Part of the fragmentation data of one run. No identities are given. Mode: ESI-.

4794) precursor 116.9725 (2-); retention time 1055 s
|mass|Abund|
|---|---|
|59.0133|999|
|73.0292|256|
|116.9727|112|
|91.6314|77|
|91.6345|49|

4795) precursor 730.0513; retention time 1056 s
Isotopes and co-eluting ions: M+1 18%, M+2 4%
|mass|Abund|
|---|---|
|141.0171|999|
|156.0280|895|
|74.0244|183|
|59.0133|149|
|238.0311|45|
|223.0203|43|

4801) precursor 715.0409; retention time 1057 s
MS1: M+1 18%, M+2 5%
|mass|Abund|
|---|---|
|141.0171|999|
|59.0133|148|
|223.0202|58|

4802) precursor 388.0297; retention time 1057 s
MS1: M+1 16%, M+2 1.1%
|mass|Abund|
|---|---|
|141.0171|999|
|59.0133|814|
|142.0204|638|
|60.0167|190|

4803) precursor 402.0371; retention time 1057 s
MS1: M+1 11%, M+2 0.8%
|mass|Abund|
|---|---|
|74.0244|999|
|156.0280|909|
|141.0171|491|
|59.0133|388|

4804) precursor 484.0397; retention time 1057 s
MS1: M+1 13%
|mass|Abund|
|---|---|
|156.0280|999|
|74.0244|710|
|141.0171|699|
|59.0133|326|

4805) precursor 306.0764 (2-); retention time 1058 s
|mass|Abund|
|---|---|
|143.0463|999|
|59.0133|886|
|128.0355|529|
|141.0171|344|
|142.0204|325|
|60.0167|272|
|99.0564|183|
|74.0244|181|
|160.0075|162|
|210.0886|157|
|179.0464|145|
|146.0461|84|
|86.0246|77|
|153.0672|74|

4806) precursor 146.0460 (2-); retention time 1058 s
|mass|Abund|
|---|---|
|102.0561|999|
|128.0355|546|
|146.0461|473|

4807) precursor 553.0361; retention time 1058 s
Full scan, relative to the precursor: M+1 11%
|mass|Abund|
|---|---|
|141.0171|999|
|143.0212|307|
|59.0133|297|
|142.0204|188|
|61.0176|41|

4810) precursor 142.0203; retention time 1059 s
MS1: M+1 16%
|mass|Abund|
|---|---|
|59.0133|999|
|60.0167|984|

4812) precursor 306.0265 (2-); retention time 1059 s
|mass|Abund|
|---|---|
|143.0463|999|
|128.0354|559|
|59.0133|344|
|74.0244|204|
|99.0564|198|
|160.0075|179|
|210.0886|167|
|179.0464|157|
|141.0171|132|
|142.0204|130|
|60.0166|109|
|86.0246|98|
|167.0464|83|
|146.0460|80|

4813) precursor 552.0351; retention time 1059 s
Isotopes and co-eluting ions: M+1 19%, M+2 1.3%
|mass|Abund|
|---|---|
|141.0171|999|
|142.0204|389|
|59.0133|279|
|60.0166|46|

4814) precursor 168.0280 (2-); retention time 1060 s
|mass|Abund|
|---|---|
|168.0280|999|
|100.0405|550|
|140.0331|165|
|142.0486|47|

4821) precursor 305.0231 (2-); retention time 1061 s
|mass|Abund|
|---|---|
|59.0133|999|
|141.0171|568|

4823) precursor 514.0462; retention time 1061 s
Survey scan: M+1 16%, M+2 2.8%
|mass|Abund|
|---|---|
|350.0408|999|
|304.0529|606|
|181.9896|370|
|372.0228|311|
|316.0529|220|
|160.0076|155|
|199.0161|129|
|338.0351|104|
|326.0347|84|
|128.0354|67|

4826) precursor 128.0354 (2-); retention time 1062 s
|mass|Abund|
|---|---|
|128.0355|999|

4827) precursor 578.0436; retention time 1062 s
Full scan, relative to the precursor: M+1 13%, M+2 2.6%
|mass|Abund|
|---|---|
|250.0310|999|
|168.0280|456|

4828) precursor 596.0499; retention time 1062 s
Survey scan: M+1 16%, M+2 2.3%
|mass|Abund|
|---|---|
|350.0409|999|
|372.0228|491|
|304.0529|324|
|181.9896|174|
|316.0530|137|
|338.0350|81|
|160.0075|68|
|199.0161|58|
|326.0349|54|

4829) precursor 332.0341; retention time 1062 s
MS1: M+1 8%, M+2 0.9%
|mass|Abund|
|---|---|
|168.0280|999|
|250.0310|93|

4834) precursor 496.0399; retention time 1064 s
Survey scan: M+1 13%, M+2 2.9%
|mass|Abund|
|---|---|
|250.0310|999|
|168.0280|890|

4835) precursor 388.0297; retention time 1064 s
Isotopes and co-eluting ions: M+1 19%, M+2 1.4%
|mass|Abund|
|---|---|
|141.0171|999|
|59.0133|854|
|142.0204|647|
|60.0166|184|

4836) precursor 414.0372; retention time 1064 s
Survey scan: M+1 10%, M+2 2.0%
|mass|Abund|
|---|---|
|168.0280|999|
|250.0310|492|

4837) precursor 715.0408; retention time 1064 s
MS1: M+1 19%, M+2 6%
|mass|Abund|
|---|---|
|141.0171|999|
|59.0133|146|
|223.0201|59|

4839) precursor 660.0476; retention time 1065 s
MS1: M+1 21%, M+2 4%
|mass|Abund|
|---|---|
|250.0310|999|
|168.0280|281|
|332.0343|68|
|141.0171|47|

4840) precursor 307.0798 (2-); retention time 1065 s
|mass|Abund|
|---|---|
|59.0133|999|
|143.0463|646|
|144.0496|488|
|128.0355|372|
|141.0171|342|
|143.0212|313|
|61.0176|312|
|129.0388|253|
|74.0244|192|
|180.0498|145|
|211.0923|142|
|99.0564|138|
|160.0075|114|
|60.0166|105|

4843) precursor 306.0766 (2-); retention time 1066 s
|mass|Abund|
|---|---|
|143.0463|999|
|59.0133|807|
|128.0355|587|
|142.0204|293|
|141.0171|282|
|60.0166|248|
|74.0244|195|
|99.0564|193|
|160.0075|165|
|210.0886|161|
|179.0464|151|
|153.0671|96|
|167.0462|95|
|146.0459|93|

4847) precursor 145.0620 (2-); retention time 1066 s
|mass|Abund|
|---|---|
|127.0514|999|
|145.0620|892|
|128.0355|335|
|109.0408|267|
|84.0453|133|
|101.0721|115|
|74.0244|108|
|102.0561|40|

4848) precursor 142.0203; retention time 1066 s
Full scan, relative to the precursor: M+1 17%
|mass|Abund|
|---|---|
|59.0133|999|
|60.0167|979|

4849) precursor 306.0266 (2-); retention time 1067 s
|mass|Abund|
|---|---|
|59.0133|999|
|143.0464|816|
|128.0355|448|
|142.0204|371|
|141.0172|368|
|60.0167|340|
|74.0244|176|
|160.0076|164|
|99.0565|156|
|179.0465|125|
|210.0886|124|
|86.0246|79|
|167.0464|68|
|153.0671|61|

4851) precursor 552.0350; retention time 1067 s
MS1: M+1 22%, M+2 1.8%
|mass|Abund|
|---|---|
|141.0171|999|
|142.0204|374|
|59.0133|280|
|60.0166|45|

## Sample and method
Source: Mus musculus
Acquired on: Thermo Exactive Plus Orbitrap
Treatment: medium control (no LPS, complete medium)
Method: HILIC, negative mode
Material: bone marrow-derived macrophages
Time: 9 h
Genotype: wild type
Run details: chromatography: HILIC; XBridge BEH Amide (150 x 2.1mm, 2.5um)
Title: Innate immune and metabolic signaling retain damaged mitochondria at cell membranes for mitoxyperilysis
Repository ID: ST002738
